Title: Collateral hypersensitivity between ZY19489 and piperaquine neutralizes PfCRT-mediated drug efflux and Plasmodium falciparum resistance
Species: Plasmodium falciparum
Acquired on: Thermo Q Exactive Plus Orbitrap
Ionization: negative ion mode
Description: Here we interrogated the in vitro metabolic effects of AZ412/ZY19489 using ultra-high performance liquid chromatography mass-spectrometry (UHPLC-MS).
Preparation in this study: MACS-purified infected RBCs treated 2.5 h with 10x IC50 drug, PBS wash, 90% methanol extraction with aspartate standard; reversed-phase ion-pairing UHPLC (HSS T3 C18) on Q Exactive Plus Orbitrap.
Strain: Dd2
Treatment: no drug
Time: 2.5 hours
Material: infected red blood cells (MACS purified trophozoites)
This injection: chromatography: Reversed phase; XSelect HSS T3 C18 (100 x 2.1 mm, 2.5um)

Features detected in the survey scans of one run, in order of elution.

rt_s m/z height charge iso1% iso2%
1213 441.298 2.9e5 1 25 -
1213 464.851 2.1e5 - - -
1213 466.848 1.9e5 - - -
1213 451.282 1.7e5 - - -
1213 418.293 1.7e5 - - -
1213 318.905 1.6e5 - - -
1213 316.908 1.3e5 - - -
1213 333.196 1.1e5 - - -
1213 396.234 1.1e5 - - -
1213 468.845 1.0e5 - - -
1213 371.234 9.7e4 - - -
1213 490.366 9.3e4 - - -
1213 320.902 8.6e4 - - -
1213 434.865 8.5e4 - - -
1213 474.880 7.8e4 - - -
1213 343.297 7.1e4 - - -
1213 267.216 7.1e4 - - -
1213 494.887 6.8e4 - - -
1214 425.339 2.8e5 1 24 -
1214 334.180 2.4e5 - - -
1214 390.249 1.8e5 - - -
1214 635.549 1.7e5 1 50 -
1214 264.034 1.1e5 - - -
1214 462.854 9.8e4 - - -
1214 389.252 9.3e4 - - -
1214 493.402 9.2e4 - - -
1214 548.444 9.1e4 - - -
1214 306.045 9.0e4 - - -
1214 336.177 7.9e4 - - -
1214 422.311 7.7e4 - - -
1214 402.266 2.3e5 - - -
1215 255.197 9.9e4 - - -
1215 457.329 7.6e4 - - -
1215 442.255 7.3e4 - - -
1215 354.266 4.6e5 1 20 -
1215 477.353 3.9e5 1 21 -
1215 433.346 2.4e5 - - -
1215 515.332 2.3e5 - - -
1215 476.357 2.2e5 - - -
1215 406.261 2.0e5 - - -
1215 254.249 1.6e5 - - -
1215 364.261 1.6e5 - - -
1215 497.397 1.4e5 - - -
1215 514.336 1.2e5 - - -
1215 407.329 7.5e4 - - -
1215 416.302 7.2e4 - - -
1215 415.355 7.1e4 - - -
1215 405.235 7.0e4 - - -
1216 262.182 6.1e5 1 21 -
1216 265.181 4.7e5 1 16 -
1216 337.287 3.5e5 - - -
1216 264.164 1.9e5 - - -
1216 455.313 1.7e5 - - -
1216 427.282 5.8e5 1 24 -
1216 654.544 5.7e5 1 44 -
1216 335.271 3.9e5 - - -
1216 296.223 3.2e5 1 19 -
1216 509.360 2.4e5 1 35 -
1216 373.263 2.3e5 - - -
1216 567.439 1.8e5 - - -
1216 315.229 1.7e5 - - -
1216 447.287 1.5e5 - - -
1216 333.232 1.4e5 - - -
1216 491.314 1.2e5 - - -
1216 257.176 1.2e5 - - -
1216 375.251 9.8e4 - - -
1216 276.054 9.4e4 - - -
1216 471.264 9.4e4 - - -
1216 441.261 8.9e4 - - -
1216 298.158 8.6e4 - - -
1216 377.281 8.4e4 - - -
1216 395.328 8.0e4 - - -
1216 473.303 7.4e4 - - -
1216 375.260 7.2e4 - - -
1216 521.324 6.9e4 - - -
1216 265.030 6.9e4 - - -
1216 388.246 6.8e4 - - -
1217 439.355 4.1e5 - - -
1217 451.319 3.3e5 - - -
1217 376.250 2.6e5 - - -
1217 425.259 2.5e5 - - -
1217 565.423 2.2e5 - - -
1217 320.308 1.6e5 - - -
1217 498.290 1.5e5 - - -
1217 351.206 1.4e5 - - -
1217 427.274 1.3e5 - - -
1217 415.282 1.3e5 - - -
1217 513.391 1.2e5 - - -
1217 304.169 1.1e5 - - -
1217 391.297 9.9e4 - - -
1217 313.079 9.8e4 - - -
1217 380.329 9.3e4 - - -
1217 427.255 7.5e4 - - -
1217 445.272 7.3e4 - - -
1217 385.234 7.0e4 - - -
1217 417.254 7.0e4 - - -
1218 328.250 3.6e5 1 23 -
1218 365.318 2.1e5 - - -
1218 269.213 9.7e4 - - -
1218 345.203 9.2e4 - - -
1218 480.316 7.0e4 - - -
1218 305.049 6.8e4 - - -
1219 372.287 3.8e5 1 21 -
1219 465.370 3.6e5 1 32 -
1219 405.277 3.2e5 1 31 -
1219 288.218 3.0e5 - - -
1219 335.235 2.4e5 - - -
1219 295.239 2.2e5 - - -
1219 467.313 2.1e5 - - -
1219 440.258 1.9e5 - - -
1219 411.360 1.3e5 - - -
1219 344.200 1.1e5 - - -
1219 562.423 1.0e5 - - -
1219 527.407 9.9e4 - - -
1219 440.358 9.7e4 - - -
1219 317.140 9.6e4 - - -
1219 327.218 9.2e4 - - -
1219 337.323 9.0e4 - - -
1219 447.336 8.4e4 - - -
1219 366.277 8.4e4 - - -
1219 331.233 7.7e4 - - -
1219 350.217 7.6e4 - - -
1219 430.281 7.3e4 - - -
1219 432.301 6.9e4 - - -
1219 431.292 1.5e5 - - -
1219 351.302 1.4e5 - - -
1219 334.216 1.1e5 - - -
1219 454.355 1.1e5 - - -
1219 349.222 1.1e5 - - -
1219 331.216 9.2e4 - - -
1219 388.251 6.8e4 - - -
1220 350.307 1.1e5 - - -
1220 644.961 5.2e5 - - -
1220 258.198 2.6e5 - - -
1220 492.407 1.9e5 - - -
1220 436.271 1.6e5 - - -
1220 308.200 1.4e5 - - -
1220 408.324 1.1e5 - - -
1220 495.308 9.6e4 - - -
1220 273.227 8.5e4 - - -
1220 327.266 7.7e4 - - -
1220 313.214 7.0e4 - - -
1220 466.293 6.9e4 - - -
1221 361.271 6.7e5 1 21 -
1221 401.258 6.0e5 1 17 33
1221 264.197 5.4e5 1 16 -
1221 365.281 4.3e5 1 22 -
1221 479.386 4.0e5 1 28 -
1221 439.274 2.6e5 1 32 29
1221 432.276 1.7e5 - - -
1221 443.269 1.5e5 - - -
1221 417.276 1.4e5 - - -
1221 358.239 1.3e5 - - -
1221 616.545 1.3e5 - - -
1221 537.428 8.2e4 - - -
1221 393.248 7.9e4 - - -
1221 337.227 7.8e4 - - -
1221 301.250 7.2e4 - - -
1221 367.297 7.2e4 - - -
1221 426.287 7.1e4 - - -
1221 338.198 7.1e4 - - -
1221 428.277 6.8e4 - - -
1221 394.224 6.8e4 - - -
1222 368.200 2.6e5 - - -
1222 398.234 1.2e5 - - -
1222 511.376 8.2e4 - - -
1222 370.197 8.2e4 - - -
1222 452.322 8.1e4 - - -
1222 310.239 5.3e5 1 18 -
1222 281.224 3.0e5 - - -
1222 571.166 2.0e5 - - -
1222 263.166 2.0e5 - - -
1222 426.323 1.1e5 - - -
1222 408.295 7.7e4 - - -
1222 486.392 7.4e4 - - -
1222 265.192 7.3e4 - - -
1222 455.277 6.8e4 - - -
1223 465.298 5.1e5 1 26 -
1223 464.302 4.7e5 - - -
1223 294.208 3.1e5 - - -
1223 338.271 2.5e5 1 26 -
1223 291.161 2.3e5 - - -
1223 361.250 2.2e5 - - -
1223 329.282 1.8e5 - - -
1223 373.250 9.5e4 - - -
1223 407.329 8.1e4 - - -
1223 459.288 7.9e4 - - -
1223 416.265 7.6e4 - - -
1223 383.264 7.4e4 - - -
1223 268.229 7.2e4 - - -
1224 294.244 2.2e5 - - -
1224 285.208 1.7e5 - - -
1224 445.321 1.7e5 - - -
1224 370.345 1.6e5 - - -
1224 367.213 1.1e5 - - -
1224 386.292 7.7e4 - - -
1224 254.249 7.6e4 - - -
1224 419.270 7.1e4 - - -
1225 453.298 3.5e5 1 23 -
1225 332.201 2.9e5 - - -
1225 484.376 2.1e5 - - -
1225 377.258 2.1e5 - - -
1225 429.370 2.0e5 - - -
1225 434.292 1.5e5 - - -
1225 378.266 1.4e5 - - -
1225 460.332 1.4e5 - - -
1225 429.253 1.1e5 - - -
1225 313.239 1.1e5 - - -
1225 458.268 9.7e4 - - -
1225 334.198 9.6e4 - - -
1225 306.185 8.5e4 - - -
1225 307.203 8.4e4 - - -
1225 503.314 7.9e4 - - -
1225 433.321 7.7e4 - - -
1225 275.166 7.6e4 - - -
1225 374.211 7.2e4 - - -
1225 480.345 7.2e4 - - -
1225 406.322 7.2e4 - - -
1226 429.298 4.5e5 1 21 19
1226 405.253 3.1e5 - - -
1226 424.344 2.7e5 1 25 -
1226 556.470 1.6e5 - - -
1226 334.287 1.5e5 - - -
1226 388.246 1.2e5 - - -
1226 508.412 1.0e5 - - -
1226 407.250 9.9e4 - - -
1226 447.336 9.6e4 - - -
1226 286.239 9.4e4 - - -
1226 390.243 9.1e4 - - -
1226 427.274 7.4e4 - - -
1226 496.413 7.2e4 - - -
1226 465.370 5.1e5 1 28 -
1226 412.271 4.1e5 1 25 -
1226 389.240 1.9e5 - - -
1226 386.271 1.4e5 - - -
1226 388.227 1.4e5 - - -
1226 414.242 1.3e5 - - -
1226 473.125 9.4e4 - - -
1226 331.174 7.0e4 - - -
1227 408.276 5.4e5 1 24 -
1227 413.104 3.8e5 1 27 -
1227 446.292 3.5e5 1 27 -
1227 385.344 2.4e5 - - -
1227 277.229 2.1e5 - - -
1227 380.293 1.2e5 - - -
1227 484.449 1.1e5 - - -
1227 473.279 1.1e5 - - -
1227 341.282 1.1e5 - - -
1227 398.211 1.1e5 - - -
1227 422.248 9.3e4 - - -
1227 330.265 9.1e4 - - -
1227 343.297 8.5e4 - - -
1227 353.318 7.4e4 - - -
1227 359.271 7.1e4 - - -
1227 443.293 6.9e4 - - -
1227 428.266 6.8e4 - - -
1228 455.423 4.7e5 1 30 -
1228 407.281 4.0e5 1 22 33
1228 390.266 3.3e5 1 25 -
1228 434.256 1.9e5 - - -
1228 467.302 1.4e5 - - -
1228 257.213 1.2e5 - - -
1228 492.334 9.8e4 - - -
1228 507.345 9.5e4 - - -
1228 268.156 9.3e4 - - -
1228 519.345 9.2e4 - - -
1228 487.319 9.1e4 - - -
1228 497.324 8.1e4 - - -
1228 398.275 7.9e4 - - -
1228 349.208 7.9e4 - - -
1228 497.397 7.1e4 - - -
1228 462.287 6.9e4 - - -
1228 371.256 6.5e5 - - -
1228 266.213 5.7e5 1 19 -
1228 302.190 3.1e5 1 20 32
1228 537.428 2.6e5 1 29 -
1228 345.232 2.6e5 - - -
1228 426.243 2.3e5 1 30 30
1228 375.236 2.2e5 - - -
1228 443.313 1.1e5 - - -
1228 400.227 9.2e4 - - -
1228 471.300 8.3e4 - - -
1228 485.279 8.2e4 - - -
1228 509.324 8.0e4 - - -
1228 398.311 7.7e4 - - -
1229 376.233 4.4e5 - - -
1229 424.271 4.1e5 1 23 -
1229 347.211 2.2e5 - - -
1229 386.211 1.1e5 - - -
1229 417.254 9.9e4 - - -
1229 388.282 9.0e4 - - -
1229 347.229 7.5e4 - - -
1230 375.266 6.4e5 1 23 -
1230 309.255 2.6e5 - - -
1230 401.266 9.2e4 - - -
1230 272.223 6.8e5 1 16 -
1230 308.200 1.9e5 - - -
1230 505.329 1.3e5 - - -
1231 461.303 3.6e5 1 28 -
1231 416.277 2.8e5 - - -
1231 403.297 2.7e5 1 28 -
1231 466.293 1.6e5 - - -
1231 383.329 1.5e5 - - -
1231 474.263 1.4e5 - - -
1231 481.365 1.3e5 - - -
1231 417.290 8.9e4 - - -
1231 444.309 8.6e4 - - -
1231 372.296 8.3e4 - - -
1231 449.352 8.1e4 - - -
1231 437.339 2.5e5 1 30 -
1231 554.455 1.2e5 - - -
1231 529.348 1.2e5 - - -
1231 495.454 1.1e5 - - -
1231 410.303 1.0e5 - - -
1231 401.281 9.8e4 - - -
1231 630.561 9.5e4 - - -
1231 473.396 9.3e4 - - -
1231 346.224 8.0e4 - - -
1231 442.338 7.7e4 - - -
1231 331.240 6.8e4 - - -
1231 312.255 6.8e4 - - -
1232 334.239 6.0e5 1 20 -
1232 360.219 1.5e5 - - -
1232 277.181 1.4e5 - - -
1232 416.266 9.1e4 - - -
1232 398.256 2.4e5 - - -
1232 305.176 1.6e5 - - -
1233 466.318 8.8e4 - - -
1233 433.248 8.2e4 - - -
1233 384.232 7.3e4 - - -
1233 419.256 7.1e4 - - -
1234 416.302 1.8e5 - - -
1234 400.271 8.9e4 - - -
1234 444.390 6.9e4 - - -
1234 407.269 1.2e5 - - -
1234 398.275 8.8e4 - - -
1235 465.334 4.8e5 1 28 -
1235 262.182 4.1e5 1 18 -
1235 422.292 2.8e5 - - -
1235 469.402 2.7e5 1 32 -
1235 466.366 2.6e5 1 31 -
1235 333.232 2.6e5 - - -
1235 525.428 1.1e5 - - -
1235 335.229 1.0e5 - - -
1235 257.166 8.9e4 - - -
1235 436.319 8.5e4 - - -
1235 324.255 8.1e4 - - -
1235 544.470 7.5e4 - - -
1235 619.437 7.4e4 - - -
1235 393.248 7.1e4 - - -
1235 307.159 4.6e5 1 16 -
1235 297.255 1.3e5 - - -
1235 408.259 1.2e5 - - -
1236 375.243 5.3e5 1 17 27
1236 385.272 3.8e5 - - -
1236 457.329 1.1e5 - - -
1236 694.958 9.6e4 - - -
1236 275.058 7.3e4 - - -
1236 407.250 7.2e4 - - -
1237 420.277 3.7e5 - - -
1237 339.266 2.5e5 1 24 -
1237 441.290 2.0e5 1 34 -
1237 482.313 1.1e5 - - -
1237 441.254 1.1e5 - - -
1237 423.295 7.3e4 - - -
1237 360.255 6.9e4 - - -
1237 465.298 5.8e5 1 25 -
1237 336.255 3.6e5 1 24 -
1237 422.340 2.8e5 1 29 -
1237 298.239 2.1e5 - - -
1237 494.397 1.5e5 - - -
1237 458.269 1.3e5 - - -
1237 364.262 1.1e5 - - -
1237 417.298 1.1e5 - - -
1237 508.413 9.8e4 - - -
1238 315.255 1.2e5 - - -
1238 337.209 1.1e5 - - -
1238 414.334 1.1e5 - - -
1238 257.213 8.7e4 - - -
1238 381.313 7.6e4 - - -
1238 482.397 6.9e4 - - -
1238 335.212 3.5e5 - - -
1238 491.350 1.3e5 - - -
1239 297.154 5.0e5 1 17 -
1239 554.528 3.1e5 1 35 -
1239 467.277 2.0e5 - - -
1239 405.313 2.0e5 - - -
1239 333.227 1.6e5 - - -
1239 478.338 7.2e4 - - -
1240 464.303 4.4e5 1 41 -
1240 374.235 2.4e5 1 31 -
1240 352.214 9.7e4 - - -
1240 375.279 9.5e4 - - -
1240 380.293 7.5e4 - - -
1241 368.245 5.3e5 1 22 -
1241 423.288 2.5e5 1 25 -
1241 441.371 2.4e5 1 28 -
1241 254.177 2.3e5 - - -
1241 328.286 2.1e5 - - -
1241 363.266 1.4e5 - - -
